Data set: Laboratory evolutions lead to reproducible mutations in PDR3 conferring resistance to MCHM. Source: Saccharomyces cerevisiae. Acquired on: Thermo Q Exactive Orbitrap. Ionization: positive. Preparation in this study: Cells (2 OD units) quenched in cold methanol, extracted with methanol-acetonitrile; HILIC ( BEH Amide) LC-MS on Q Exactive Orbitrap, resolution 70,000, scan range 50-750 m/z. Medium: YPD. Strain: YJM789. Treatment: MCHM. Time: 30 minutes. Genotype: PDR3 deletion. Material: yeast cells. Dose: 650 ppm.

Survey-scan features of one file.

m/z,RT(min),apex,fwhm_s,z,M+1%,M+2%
139.123,1.28,2.1e5,15,-,-,-
286.176,1.28,1.9e5,5,-,-,-
289.162,1.28,1.8e5,25,-,-,-
191.085,1.28,1.7e5,6,-,-,-
330.337,1.28,1.5e5,16,-,-,-
116.144,1.28,1.5e5,10,-,-,-
233.079,1.28,1.5e5,7,-,-,-
169.170,1.28,1.4e5,13,-,-,-
150.128,1.28,1.4e5,10,-,-,-
111.092,1.28,1.4e5,14,-,-,-
145.097,1.28,1.3e5,3,-,-,-
358.368,1.28,1.1e5,9,-,-,-
195.161,1.28,1.1e5,9,-,-,-
113.035,1.28,1.1e5,5,-,-,-
75.094,1.28,1.0e5,10,-,-,-
277.105,1.28,9.9e4,7,-,-,-
246.243,1.28,9.4e4,13,-,-,-
57.071,1.28,8.6e4,6,-,-,-
70.066,1.29,2.1e6,6,1,5,-
118.123,1.29,1.3e6,15,1,9,-
340.261,1.29,5.8e5,34,-,-,-
131.095,1.29,3.8e5,6,-,-,-
307.123,1.29,3.4e5,6,-,-,-
114.062,1.29,2.8e5,4,-,-,-
289.155,1.29,2.6e5,5,-,-,-
97.077,1.29,2.5e5,16,-,-,-
743.177,1.29,2.3e5,6,-,-,-
224.012,1.29,1.6e5,14,-,-,-
136.112,1.29,1.3e5,18,-,-,-
106.050,1.29,1.3e5,7,-,-,-
100.113,1.31,2.0e6,10,-,-,-
470.225,1.31,1.9e6,4,-,-,-
171.186,1.31,1.0e6,9,1,11,-
262.098,1.31,8.1e5,5,1,18,-
259.006,1.31,5.6e5,3,-,-,-
492.207,1.31,4.7e5,3,-,-,-
229.093,1.31,4.5e5,3,-,-,-
262.038,1.31,3.0e5,5,-,-,-
160.097,1.31,2.5e5,11,-,-,-
318.300,1.31,1.8e5,10,-,-,-
141.139,1.31,1.3e5,9,-,-,-
103.125,1.31,1.0e5,7,-,-,-
371.156,1.32,1.6e6,4,-,-,-
84.081,1.32,1.0e6,20,-,-,-
145.076,1.32,9.8e5,3,-,-,-
241.155,1.32,3.2e5,9,-,-,-
125.071,1.32,3.1e5,13,-,-,-
160.026,1.32,2.9e5,5,-,-,-
326.208,1.32,2.5e5,3,-,-,-
137.071,1.32,2.5e5,11,-,-,-
528.270,1.32,1.9e5,6,-,-,-
237.123,1.32,1.8e5,7,-,-,-
235.170,1.32,1.6e5,6,-,-,-
225.124,1.32,1.6e5,12,-,-,-
369.214,1.32,1.3e5,4,-,-,-
169.097,1.33,6.7e5,4,-,-,-
393.138,1.33,3.5e5,3,-,-,-
228.123,1.33,2.8e5,4,-,-,-
160.525,1.33,2.7e5,10,-,-,-
181.098,1.33,1.8e5,6,-,-,-
177.075,1.33,1.6e5,3,-,-,-
197.129,1.33,1.2e5,14,-,-,-
302.171,1.35,1.3e6,3,-,-,-
307.033,1.35,1.2e6,4,-,-,-
127.098,1.35,9.2e5,9,-,-,-
395.203,1.35,8.1e5,3,-,-,-
243.109,1.35,7.0e5,2,-,-,-
114.062,1.35,6.3e5,7,-,-,-
113.518,1.35,5.7e5,15,-,-,-
98.513,1.35,4.5e5,22,-,-,-
110.522,1.35,4.2e5,12,-,-,-
183.087,1.35,4.2e5,4,-,-,-
180.539,1.35,4.2e5,7,-,-,-
114.517,1.35,4.1e5,10,-,-,-
194.118,1.35,4.1e5,12,-,-,-
385.183,1.35,3.7e5,2,-,-,-
159.025,1.35,3.3e5,7,-,-,-
126.067,1.35,2.8e5,4,-,-,-
73.029,1.35,2.6e5,6,-,-,-
272.160,1.35,2.6e5,6,-,-,-
181.537,1.35,2.6e5,3,-,-,-
172.957,1.35,2.3e5,6,-,-,-
175.119,1.35,2.0e5,9,-,-,-
185.989,1.35,1.9e5,3,-,-,-
114.055,1.35,1.8e5,5,-,-,-
173.092,1.35,1.6e5,6,-,-,-
161.023,1.35,1.4e5,6,-,-,-
381.187,1.36,1.6e6,3,-,-,-
279.170,1.36,1.4e6,3,-,-,-
134.045,1.36,9.2e5,20,-,-,-
148.061,1.36,8.4e5,24,-,-,-
98.985,1.36,7.2e5,12,-,-,-
289.140,1.36,7.0e5,4,-,-,-
89.507,1.36,5.3e5,22,-,-,-
198.098,1.36,4.9e5,5,-,-,-
130.534,1.36,4.8e5,10,-,-,-
218.103,1.36,4.2e5,5,-,-,-
179.539,1.36,2.0e5,5,-,-,-
141.066,1.36,1.8e5,5,-,-,-
167.082,1.36,1.3e5,9,-,-,-
244.177,1.37,7.8e5,6,-,-,-
155.082,1.37,6.7e5,6,-,-,-
154.990,1.37,3.5e5,15,-,-,-
156.054,1.37,2.8e5,5,-,-,-
181.095,1.37,2.7e5,4,-,-,-
171.077,1.37,2.1e5,16,-,-,-
229.166,1.39,1.8e6,5,1,14,-
319.060,1.39,1.7e6,3,-,-,-
219.207,1.39,9.7e5,3,-,-,-
384.224,1.39,6.3e5,4,-,-,-
221.186,1.39,6.2e5,3,-,-,-
232.143,1.39,6.1e5,6,-,-,-
299.160,1.39,5.5e5,3,-,-,-
274.140,1.39,4.7e5,6,-,-,-
365.192,1.39,2.9e5,6,-,-,-
84.045,1.39,2.1e5,18,-,-,-
120.066,1.39,2.1e5,6,-,-,-
210.113,1.39,2.0e5,6,-,-,-
262.187,1.39,1.8e5,23,-,-,-
288.119,1.39,1.3e5,3,-,-,-
318.181,1.40,6.0e5,3,-,-,-
158.060,1.40,5.6e5,8,-,-,-
110.522,1.40,5.2e5,8,-,-,-
177.135,1.40,4.2e5,6,-,-,-
109.023,1.40,4.1e5,6,-,-,-
349.161,1.40,3.0e5,3,-,-,-
213.149,1.40,1.8e5,13,-,-,-
306.081,1.41,1.9e6,3,-,-,-
322.055,1.41,1.2e6,5,-,-,-
204.087,1.41,9.0e5,8,-,-,-
638.314,1.41,6.1e5,3,-,-,-
190.107,1.41,5.4e5,5,-,-,-
342.239,1.41,4.5e5,4,-,-,-
219.077,1.41,3.9e5,4,-,-,-
499.215,1.43,2.5e6,2,-,-,-
144.066,1.43,2.4e6,8,-,-,-
145.050,1.43,1.1e6,2,-,-,-
85.029,1.43,6.8e5,2,-,-,-
199.108,1.43,5.7e5,4,-,-,-
144.081,1.44,2.4e6,5,-,-,-
228.122,1.44,2.3e6,3,-,-,-
107.050,1.44,1.6e6,3,-,-,-
351.176,1.44,1.4e6,5,-,-,-
91.055,1.44,1.4e6,3,-,-,-
162.059,1.44,1.3e6,5,-,-,-
57.022,1.44,1.1e6,3,-,-,-
73.029,1.44,5.0e5,4,-,-,-
77.039,1.45,1.6e6,3,-,-,-
55.055,1.45,1.1e6,4,-,-,-
75.032,1.45,9.2e5,6,-,-,-
328.223,1.45,8.7e5,3,-,-,-
249.107,1.45,8.3e5,2,-,-,-
743.218,1.45,6.8e5,6,-,-,-
177.075,1.45,6.8e5,4,-,-,-
253.127,1.45,5.6e5,6,-,-,-
79.055,1.45,5.4e5,3,-,-,-
93.071,1.45,4.6e5,3,-,-,-
87.093,1.45,4.4e5,5,-,-,-
74.061,1.47,2.5e6,11,-,-,-
148.097,1.47,2.4e6,3,-,-,-
69.071,1.47,2.0e6,3,-,-,-
58.066,1.47,1.8e6,2,-,-,-
56.050,1.47,1.1e6,23,-,-,-
279.192,1.47,8.4e5,4,-,-,-
163.978,1.47,7.2e5,2,-,-,-
115.076,1.47,5.5e5,5,-,-,-
74.024,1.47,4.9e5,6,-,-,-
181.109,1.47,4.2e5,6,-,-,-
244.129,1.47,3.8e5,5,-,-,-
146.060,1.48,1.9e6,5,-,-,-
209.092,1.48,1.5e6,2,-,-,-
182.985,1.48,1.3e6,6,-,-,-
130.065,1.48,8.8e5,4,-,-,-
59.061,1.48,5.2e5,4,-,-,-
57.046,1.48,3.7e5,10,-,-,-
170.081,1.48,3.4e5,5,-,-,-
140.082,1.49,1.8e6,5,-,-,-
154.020,1.49,1.5e6,4,-,-,-
181.097,1.49,6.2e5,2,-,-,-
128.082,1.49,5.0e5,4,-,-,-
103.132,1.49,4.6e5,29,-,-,-
146.118,1.49,4.6e5,2,-,-,-
84.912,1.49,3.8e5,6,-,-,-
258.109,1.49,3.4e5,2,-,-,-
221.186,1.49,2.5e5,5,-,-,-
112.051,1.49,2.0e5,5,-,-,-
237.124,1.51,1.3e6,3,-,-,-
182.082,1.51,9.1e5,3,-,-,-
143.082,1.51,8.6e5,2,-,-,-
281.009,1.51,6.8e5,2,-,-,-
102.056,1.51,5.4e5,5,-,-,-
86.909,1.51,1.7e5,4,-,-,-
176.092,1.52,2.5e6,3,-,-,-
385.245,1.52,2.4e6,4,-,-,-
288.192,1.52,2.1e6,4,-,-,-
117.068,1.52,1.6e6,3,-,-,-
309.932,1.52,1.5e6,2,-,-,-
241.998,1.52,1.5e6,4,-,-,-
196.049,1.52,1.3e6,3,-,-,-
157.097,1.52,9.8e5,5,-,-,-
209.996,1.52,9.7e5,3,-,-,-
423.200,1.52,8.6e5,3,-,-,-
275.944,1.52,8.1e5,2,-,-,-
227.969,1.52,7.9e5,2,-,-,-
393.893,1.52,6.5e5,2,-,-,-
139.915,1.52,6.0e5,10,-,-,-
151.056,1.52,4.2e5,3,-,-,-
117.077,1.52,4.0e5,2,-,-,-
311.929,1.52,4.0e5,2,-,-,-
217.119,1.52,2.8e5,4,-,-,-
333.335,1.52,1.9e5,18,-,-,-
268.946,1.52,1.7e5,8,-,-,-
237.988,1.54,2.3e6,2,-,-,-
211.119,1.54,2.0e6,3,-,-,-
178.024,1.54,1.3e6,3,-,-,-
55.055,1.54,1.1e6,3,-,-,-
277.960,1.54,8.8e5,4,-,-,-
104.071,1.54,8.1e5,6,-,-,-
96.081,1.54,7.4e5,3,-,-,-
208.014,1.54,5.4e5,6,-,-,-
145.050,1.54,2.9e5,5,-,-,-
194.855,1.54,2.7e5,9,-,-,-
337.160,1.54,2.6e5,3,-,-,-
445.882,1.54,2.6e5,3,-,-,-
184.048,1.54,2.6e5,3,-,-,-
90.092,1.54,2.4e5,6,-,-,-
409.921,1.54,1.8e5,3,-,-,-
237.087,1.55,6.4e5,3,-,-,-
148.043,1.55,4.5e5,5,-,-,-
297.004,1.55,4.4e5,3,-,-,-
83.050,1.55,2.9e5,5,-,-,-
114.893,1.55,2.7e5,10,-,-,-
541.277,1.55,1.8e5,12,-,-,-
282.816,1.55,1.7e5,8,-,-,-
305.136,1.55,1.2e5,8,-,-,-
312.132,1.56,1.7e6,3,-,-,-
299.020,1.56,1.4e6,2,-,-,-
188.034,1.56,1.1e6,2,-,-,-
358.835,1.56,6.9e5,6,-,-,-
165.114,1.56,6.3e5,6,-,-,-
249.061,1.56,5.6e5,3,-,-,-
177.135,1.56,5.5e5,4,-,-,-
106.951,1.56,5.2e5,10,-,-,-
256.983,1.56,2.1e5,7,-,-,-
192.910,1.56,1.2e5,6,-,-,-
458.770,1.58,2.6e6,5,1,6,45
286.176,1.58,2.5e6,6,1,14,-
116.082,1.58,2.0e6,3,-,-,-
274.873,1.58,1.9e6,7,-,-,-
542.732,1.58,1.7e6,5,-,-,-
432.958,1.58,1.6e6,3,-,-,-
376.807,1.58,1.1e6,6,-,-,-
350.995,1.58,9.3e5,3,-,-,-
267.134,1.58,8.8e5,3,-,-,-
544.730,1.58,8.6e5,5,-,-,-
112.896,1.58,8.2e5,10,-,-,-
190.912,1.58,8.2e5,8,-,-,-
171.113,1.58,8.1e5,5,-,-,-
626.693,1.58,7.1e5,5,-,-,-
324.132,1.58,5.4e5,6,-,-,-
442.796,1.58,4.9e5,5,-,-,-
628.691,1.58,4.3e5,4,-,-,-
294.844,1.58,4.2e5,6,-,-,-
214.841,1.58,3.9e5,9,-,-,-
276.872,1.58,3.8e5,7,-,-,-
526.758,1.58,3.6e5,5,-,-,-
280.819,1.58,3.5e5,7,-,-,-
380.765,1.58,3.1e5,6,-,-,-
121.017,1.58,2.7e5,7,-,-,-
362.088,1.58,2.4e5,4,-,-,-
462.766,1.58,2.2e5,4,-,-,-
306.147,1.58,2.2e5,6,-,-,-
610.719,1.58,2.1e5,3,-,-,-
464.727,1.58,2.1e5,4,-,-,-
347.183,1.58,2.1e5,10,-,-,-
109.917,1.58,2.0e5,6,-,-,-
360.833,1.58,1.9e5,6,-,-,-
546.728,1.58,1.9e5,3,-,-,-
210.882,1.58,1.7e5,6,-,-,-
444.794,1.58,1.7e5,4,-,-,-
115.087,1.58,1.4e5,5,-,-,-
232.811,1.58,1.4e5,6,-,-,-
548.688,1.58,1.0e5,3,-,-,-
141.913,1.58,7.8e4,4,-,-,-
371.229,1.59,6.9e5,2,-,-,-
296.804,1.59,5.4e5,7,-,-,-
309.061,1.59,3.5e5,5,-,-,-
409.185,1.59,3.2e5,3,-,-,-
710.655,1.59,3.1e5,3,-,-,-
80.987,1.59,2.9e5,8,-,-,-
212.852,1.59,2.6e5,9,-,-,-
159.092,1.59,2.6e5,3,-,-,-
223.876,1.59,1.9e5,7,-,-,-
393.023,1.59,1.6e5,4,-,-,-
126.921,1.59,1.5e5,6,-,-,-
378.805,1.59,1.4e5,3,-,-,-
382.763,1.59,1.4e5,4,-,-,-
401.266,1.60,4.7e5,11,1,32,-
332.218,1.60,3.7e5,4,-,-,-
127.050,1.60,2.3e5,4,-,-,-
358.244,1.60,2.2e5,10,-,-,-
80.001,1.60,1.5e5,4,-,-,-
173.201,1.60,1.4e5,6,-,-,-
455.165,1.60,9.2e4,6,-,-,-
341.955,1.62,2.3e6,3,-,-,-
251.150,1.62,2.0e6,4,-,-,-
212.843,1.62,1.9e6,9,-,-,-
425.916,1.62,1.8e6,3,-,-,-
147.044,1.62,1.4e6,3,-,-,-
119.050,1.62,1.3e6,3,-,-,-
242.019,1.62,8.5e5,3,-,-,-
262.119,1.62,8.1e5,3,-,-,-
233.079,1.62,6.8e5,10,-,-,-
277.105,1.62,4.2e5,10,-,-,-
387.271,1.62,3.5e5,4,-,-,-
189.052,1.62,2.4e5,10,-,-,-
145.170,1.62,2.1e5,16,-,-,-
429.298,1.62,2.0e5,10,-,-,-
445.293,1.62,1.7e5,10,-,-,-
299.126,1.62,1.3e5,7,-,-,-
327.193,1.62,1.1e5,4,-,-,-
144.138,1.62,7.9e4,5,-,-,-
87.045,1.63,1.9e6,3,-,-,-
86.061,1.63,1.5e6,4,-,-,-
176.071,1.63,1.5e6,3,1,10,-
360.213,1.63,1.4e6,3,-,-,-
154.098,1.63,8.3e5,3,-,-,-
167.082,1.63,7.7e5,2,-,-,-
230.187,1.63,6.9e5,3,-,-,-
130.065,1.63,6.0e5,4,-,-,-
243.134,1.63,3.9e5,6,-,-,-
176.885,1.63,2.8e5,9,-,-,-
289.141,1.63,2.5e5,10,-,-,-
231.100,1.63,1.7e5,7,-,-,-
174.887,1.64,2.1e6,10,-,-,-
330.060,1.64,2.0e6,5,1,11,-
279.134,1.64,1.7e6,3,-,-,-
334.981,1.64,1.6e6,3,-,-,-
577.275,1.64,1.4e6,3,-,-,-
357.240,1.64,1.2e6,11,-,-,-
615.231,1.64,1.1e6,3,-,-,-
157.097,1.64,1.1e6,3,-,-,-
310.117,1.64,9.8e5,4,-,-,-
295.129,1.64,7.0e5,3,-,-,-
384.011,1.64,6.9e5,4,-,-,-
336.072,1.64,4.3e5,3,-,-,-
385.271,1.64,3.7e5,11,-,-,-
345.213,1.64,3.4e5,4,-,-,-
421.967,1.64,2.9e5,3,-,-,-
174.896,1.64,2.7e5,10,-,-,-
190.013,1.64,2.6e5,3,-,-,-
371.219,1.64,1.3e5,8,-,-,-
346.198,1.66,2.5e6,4,-,-,-
346.055,1.66,2.4e6,5,1,11,-
117.103,1.66,1.8e6,3,-,-,-
237.087,1.66,1.6e6,5,-,-,-
298.117,1.66,1.4e6,4,-,-,-
165.114,1.66,8.3e5,2,-,-,-
114.092,1.66,7.9e5,4,-,-,-
138.092,1.66,7.6e5,13,-,-,-
318.203,1.66,5.4e5,3,-,-,-
100.076,1.66,5.2e5,4,-,-,-
110.522,1.66,4.9e5,6,-,-,-
344.182,1.66,4.8e5,3,-,-,-
124.040,1.66,3.6e5,6,-,-,-
154.990,1.66,3.3e5,5,-,-,-
152.057,1.66,3.2e5,4,-,-,-
299.100,1.66,3.2e5,3,-,-,-
441.189,1.66,3.1e5,10,-,-,-
201.124,1.66,3.0e5,6,-,-,-
327.121,1.66,2.4e5,10,-,-,-
279.101,1.66,2.3e5,5,-,-,-
224.012,1.66,2.3e5,6,-,-,-
420.034,1.66,2.0e5,3,-,-,-
146.060,1.66,2.0e5,5,-,-,-
196.869,1.66,1.9e5,6,-,-,-
339.121,1.66,1.6e5,7,-,-,-
213.149,1.66,1.6e5,14,-,-,-
311.126,1.66,1.5e5,9,-,-,-
285.085,1.66,1.3e5,5,-,-,-
367.152,1.66,1.3e5,6,-,-,-
122.097,1.66,1.1e5,7,-,-,-
473.324,1.66,1.1e5,6,-,-,-
341.136,1.66,9.4e4,5,-,-,-
253.118,1.67,2.3e6,3,-,-,-
357.214,1.67,1.1e6,3,-,-,-
227.139,1.67,9.5e5,3,-,-,-
453.167,1.67,8.7e5,10,-,-,-
395.169,1.67,8.4e5,3,-,-,-
288.149,1.67,6.9e5,3,-,-,-
128.082,1.67,6.5e5,3,-,-,-
257.150,1.67,6.2e5,3,-,-,-
215.093,1.67,4.7e5,6,-,-,-
311.148,1.67,4.1e5,6,-,-,-
182.048,1.67,3.0e5,3,-,-,-
345.131,1.67,3.0e5,6,-,-,-
359.229,1.67,2.7e5,6,-,-,-
539.298,1.67,2.3e5,11,-,-,-
308.091,1.67,2.1e5,4,-,-,-
195.123,1.67,1.9e5,8,-,-,-
